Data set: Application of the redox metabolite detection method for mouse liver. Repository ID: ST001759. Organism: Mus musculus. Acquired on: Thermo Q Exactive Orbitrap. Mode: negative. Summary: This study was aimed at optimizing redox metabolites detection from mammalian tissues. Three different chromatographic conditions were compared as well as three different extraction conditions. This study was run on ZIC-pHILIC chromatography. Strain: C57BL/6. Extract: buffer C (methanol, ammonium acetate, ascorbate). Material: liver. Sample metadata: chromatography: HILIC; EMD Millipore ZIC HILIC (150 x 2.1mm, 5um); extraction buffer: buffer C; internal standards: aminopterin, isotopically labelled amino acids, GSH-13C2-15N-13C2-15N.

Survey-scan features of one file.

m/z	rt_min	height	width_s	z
487.100	10.20	5.2e5	12	1
361.018	10.20	4.5e5	11	1
383.047	10.20	4.3e5	18	1
401.058	10.20	4.1e5	15	-
168.991	10.20	2.9e5	13	-
385.063	10.22	2.4e5	22	-
164.057	10.24	3.6e5	26	-
163.025	10.24	2.1e5	33	-
152.981	10.28	2.0e5	20	-
91.022	10.31	8.0e5	22	-
367.052	10.33	8.0e5	21	-
94.981	10.35	2.5e6	148	-
347.040	10.39	2.5e6	12	1
369.022	10.41	2.6e5	11	1
275.125	10.46	2.3e5	10	1
193.035	10.50	2.3e6	22	1
140.012	10.57	8.1e5	13	-
105.019	10.57	4.0e5	24	-
322.045	10.59	5.3e5	13	1
317.033	10.59	2.8e5	5	1
96.970	10.61	6.1e6	11	-
89.024	10.61	7.9e5	11	-
135.971	10.61	6.8e5	26	-
174.947	10.61	2.1e5	24	-
275.022	10.63	4.4e5	11	-
335.043	10.63	2.0e5	13	-
133.014	10.64	1.9e7	18	1
259.022	10.64	2.9e6	13	1
115.004	10.64	2.1e6	18	1
194.947	10.64	1.4e6	13	-
176.936	10.64	1.0e6	13	-
78.959	10.64	9.9e5	18	-
314.906	10.64	5.5e5	12	-
357.000	10.64	5.0e5	11	1
216.929	10.64	4.5e5	20	-
355.089	10.64	3.6e5	15	1
412.883	10.64	2.0e5	12	-
91.022	10.68	9.1e5	9	1
182.964	10.68	3.6e5	594	-
121.030	10.68	3.3e5	57	-
333.060	10.70	4.7e5	13	1
409.044	10.70	3.4e5	10	1
349.022	10.72	6.3e5	10	1
629.137	10.74	3.0e5	13	1
407.028	10.75	2.1e5	24	1
136.033	10.79	7.8e5	11	-
326.974	10.82	2.3e5	17	1
289.033	10.84	2.1e6	14	1
89.024	10.86	7.5e5	31	1
497.055	10.86	2.2e5	11	1
135.030	10.90	2.0e7	26	1
423.023	10.90	9.3e6	15	1
207.015	10.90	4.9e6	22	1
422.027	10.90	2.2e6	18	-
91.022	10.90	8.6e5	15	-
445.054	10.90	6.0e5	12	1
179.056	10.90	5.8e5	18	1
228.997	10.93	3.3e5	23	-
565.049	10.97	3.9e6	13	1
282.020	10.97	7.4e5	13	2
143.108	10.97	7.0e5	179	-
505.989	10.97	2.7e5	15	1
325.520	10.97	2.3e5	14	2
391.033	11.01	2.5e5	7	-
384.033	11.12	2.6e5	14	-
180.522	11.15	3.7e5	13	2
362.051	11.17	4.3e6	14	1
135.971	11.19	5.9e5	24	-
558.066	11.19	4.5e5	31	1
742.072	11.23	4.3e5	13	1
259.022	11.26	3.6e6	13	1
184.986	11.26	4.3e5	22	-
309.507	11.26	2.9e5	13	1
89.024	11.30	6.9e5	26	-
425.081	11.34	4.7e5	13	1
121.030	11.34	3.0e5	26	-
209.030	11.37	2.2e5	48	-
147.030	11.41	3.1e5	92	-
535.084	11.45	5.7e5	13	2
175.025	11.48	7.6e6	20	1
135.971	11.48	6.8e5	22	-
195.051	11.48	3.1e5	28	-
146.046	11.52	3.9e5	15	-
88.988	11.66	9.9e5	13	1
254.982	11.66	7.4e5	14	1
288.950	11.66	4.1e5	11	-
210.972	11.66	2.8e5	13	-
96.970	11.70	5.4e5	9	-
655.112	11.74	2.2e5	21	1
351.057	11.77	2.0e6	14	1
633.129	11.77	9.5e5	16	1
91.022	11.77	8.4e5	33	-
611.147	11.81	1.2e7	13	1
305.069	11.81	5.9e6	12	2
306.067	11.81	4.9e5	10	2
121.030	11.81	2.9e5	22	-
731.099	11.81	2.1e5	18	-
709.116	11.85	5.3e5	13	1
96.960	11.88	1.1e6	18	-
275.017	11.88	2.5e5	15	1
191.020	11.96	2.7e6	13	1
118.942	11.96	2.1e5	20	-
89.024	11.99	5.6e5	24	-
90.971	12.14	2.1e5	178	-
135.971	12.18	5.1e5	13	-
197.987	12.21	4.4e5	24	1
230.530	12.25	4.3e5	12	2
462.067	12.25	3.6e5	12	1
91.022	12.32	7.9e5	20	-
115.076	12.36	3.1e5	31	-
135.971	12.39	5.3e5	13	-
121.030	12.54	2.8e5	13	-
94.981	12.61	2.0e6	68	-
135.971	12.61	4.5e5	22	-
96.970	12.65	2.5e5	15	-
91.022	12.72	8.3e5	68	1
131.083	12.72	3.4e5	9	-
121.030	12.72	2.9e5	11	-
131.083	12.87	5.4e5	18	1
96.970	12.87	2.3e5	111	-
172.958	12.91	5.8e5	148	-
121.030	12.98	3.1e5	9	-
89.024	13.09	5.2e5	9	-
115.076	13.16	3.3e5	37	-
135.971	13.20	5.0e5	9	-
121.030	13.23	3.0e5	22	-
115.076	13.45	3.2e5	28	-
90.971	13.49	2.4e5	204	-
89.024	13.53	5.5e5	24	-
175.025	13.56	8.2e6	26	1
135.971	13.56	4.9e5	42	-
121.030	13.74	2.6e5	9	-
91.022	13.96	7.7e5	15	1
115.076	14.00	3.2e5	13	-
135.971	14.03	4.7e5	9	-
121.030	14.08	2.8e5	16	-
94.981	14.10	1.9e6	95	-
145.098	14.10	1.1e6	24	1
91.022	14.13	8.2e5	32	-
89.024	14.13	5.3e5	39	-
121.030	14.23	2.7e5	6	-
115.076	14.25	3.2e5	15	-
135.971	14.28	3.8e5	8	-
135.971	14.40	4.3e5	9	-
115.076	14.50	3.2e5	41	-
286.060	14.52	2.1e5	5	-
89.025	14.53	5.2e5	15	-
351.057	14.55	2.3e5	6	1
175.025	14.55	1.1e7	6	1
195.051	14.55	3.5e5	6	-
115.004	14.55	3.2e5	8	-
124.007	14.55	2.4e5	8	-
91.022	14.60	8.0e5	20	-
135.971	14.70	4.8e5	9	-
89.024	14.73	4.5e5	6	-
121.030	14.78	2.9e5	11	-
156.943	14.88	2.4e5	197	-
135.971	14.91	4.4e5	17	-
195.051	14.93	2.4e5	9	-
89.024	14.98	4.5e5	15	-
91.022	15.01	7.6e5	15	-
121.030	15.03	2.7e5	15	-
135.971	15.06	4.3e5	11	-
121.030	15.21	2.8e5	11	-
91.022	15.23	7.4e5	11	-
135.971	15.28	4.4e5	8	-
100.986	15.31	2.0e5	62	-
121.030	15.36	2.9e5	12	-
89.024	15.38	4.2e5	5	-
89.025	15.48	4.3e5	8	-
135.971	15.51	4.8e5	11	-
91.022	15.56	7.6e5	30	-
115.076	15.56	3.2e5	44	-
135.971	15.66	3.8e5	6	-
94.981	15.68	1.7e6	77	-
89.024	15.68	4.2e5	8	-
121.030	15.68	2.8e5	6	-
116.929	15.76	2.1e5	24	-
135.971	15.79	4.5e5	17	-
156.943	15.86	2.5e5	238	-
89.024	15.89	4.4e5	17	-
135.971	16.04	3.8e5	9	-
116.929	16.09	2.6e5	30	-
222.915	16.11	2.0e5	420	-
91.022	16.21	7.2e5	9	-
135.971	16.21	3.2e5	11	-
121.030	16.21	2.6e5	21	-
89.024	16.34	4.1e5	8	-
115.076	16.34	3.0e5	48	-
121.030	16.39	3.0e5	41	-
89.025	16.51	4.3e5	12	-
135.971	16.59	3.6e5	15	-
91.022	16.64	7.2e5	9	-
90.971	16.67	2.6e5	83	-
116.929	16.69	3.4e5	18	-
94.981	16.79	1.6e6	29	-
89.024	16.79	4.3e5	15	-
94.993	16.89	2.4e5	65	-
115.076	17.07	2.8e5	32	-
116.929	17.14	4.3e5	59	-
175.025	17.24	6.4e6	6	1
135.971	17.24	7.8e5	21	-
115.004	17.24	2.1e5	6	-
90.971	17.27	2.3e5	29	-
121.030	17.32	2.7e5	24	-
135.971	17.50	3.2e5	6	-
121.030	17.52	2.6e5	11	-
91.022	17.57	7.3e5	24	-
94.993	17.60	2.8e5	38	-
135.971	17.62	3.2e5	8	-
121.030	17.70	2.5e5	8	-
90.971	17.77	2.0e5	17	-
115.077	17.87	2.6e5	26	-
91.022	17.90	7.0e5	12	-
94.993	17.90	2.9e5	11	-
121.030	17.90	2.5e5	33	1
94.981	17.92	1.5e6	41	-
194.906	17.92	5.4e5	113	-
116.929	17.92	4.3e5	14	-
135.971	17.95	3.5e5	9	-
175.025	18.05	8.1e6	5	1
195.051	18.05	2.6e5	6	-
133.014	18.05	2.2e5	6	-
89.024	18.15	3.7e5	12	-
116.929	18.25	4.3e5	38	-
89.025	18.27	3.5e5	8	1
94.993	18.27	3.0e5	26	-
91.022	18.30	6.9e5	11	-
90.971	18.30	2.2e5	6	-
89.024	18.35	3.7e5	8	-
94.993	18.45	3.4e5	26	-
121.030	18.60	2.4e5	8	-
175.025	18.70	8.5e5	12	1
135.971	18.70	3.2e5	9	-
121.030	18.70	2.3e5	8	-
135.971	18.80	3.4e5	6	-
394.966	18.80	3.3e5	3	1
94.993	18.88	3.2e5	12	-
116.929	18.90	4.4e5	36	-
89.024	18.98	3.8e5	26	-
91.022	19.03	5.4e5	6	-
100.986	19.10	2.8e5	35	-
121.030	19.13	2.4e5	30	-
175.025	19.15	1.7e6	8	1
135.971	19.15	4.0e5	5	-
115.076	19.23	2.8e5	130	-
394.966	19.28	2.4e5	3	1
100.986	19.31	7.7e5	12	-
116.929	19.31	3.8e5	14	-
122.968	19.48	7.3e5	12	-
91.022	19.51	6.7e5	47	-
121.030	19.51	2.4e5	53	-
685.779	19.68	2.3e5	27	-
228.932	19.71	1.7e6	43	1
400.868	19.71	1.5e6	39	1
334.896	19.71	1.1e6	42	-
294.904	19.71	6.9e5	44	-
347.886	19.71	6.8e5	36	-
367.882	19.71	6.4e5	36	-
440.861	19.71	5.7e5	41	1
184.968	19.71	4.8e5	35	-
506.832	19.71	4.0e5	39	1
312.914	19.71	3.6e5	45	-
718.765	19.71	3.5e5	32	-
546.824	19.71	3.1e5	38	1
116.929	19.71	2.7e5	9	-
930.694	19.71	2.6e5	30	1
559.816	19.71	2.3e5	28	-
144.976	19.71	2.2e5	45	-
166.957	19.71	2.0e5	38	-
612.799	19.73	5.6e5	36	-
100.986	19.73	2.3e6	41	-
94.981	19.73	1.3e6	36	-
122.968	19.73	1.1e6	29	-
188.939	19.73	9.0e5	41	1
206.950	19.73	6.9e5	41	-
824.729	19.73	4.9e5	32	-
632.795	19.73	2.5e5	28	-
162.960	19.76	1.4e6	39	-
140.978	19.78	1.1e6	35	-
665.781	19.80	2.3e5	30	-
268.924	19.86	2.5e5	44	-
116.929	19.93	3.2e5	15	-
408.855	19.98	2.0e5	8	1
116.960	20.01	4.4e5	8	-
416.842	20.01	3.2e5	10	1
350.870	20.05	2.6e5	12	-
310.878	20.08	3.0e5	12	1
204.913	20.09	5.9e5	17	-
244.906	20.09	4.3e5	11	-
366.845	20.10	2.1e5	9	-
326.852	20.11	2.6e5	9	1
91.022	20.16	6.2e5	24	-
138.942	20.16	2.6e5	29	-
95.986	20.16	2.0e5	8	-
260.880	20.19	3.3e5	13	-
342.826	20.21	2.5e5	13	-
115.076	20.31	2.6e5	24	-
72.970	20.34	1.1e6	14	-
121.030	20.34	2.5e5	26	-
95.986	20.44	3.8e5	17	-
160.950	20.54	1.4e6	42	-
336.818	20.56	2.2e5	37	1
236.861	20.56	1.7e6	36	-
95.986	20.56	4.5e5	24	-
374.774	20.56	3.8e5	35	-
116.960	20.59	4.8e6	42	1
72.970	20.59	1.3e6	14	-
154.916	20.59	4.8e5	35	-
292.828	20.61	5.0e5	36	-
238.859	20.64	3.6e5	34	-
216.916	20.64	2.1e5	36	-
430.740	20.66	2.1e5	32	-
198.905	20.66	4.5e5	36	-
139.976	20.66	2.7e5	41	-
89.024	20.69	3.2e5	14	-
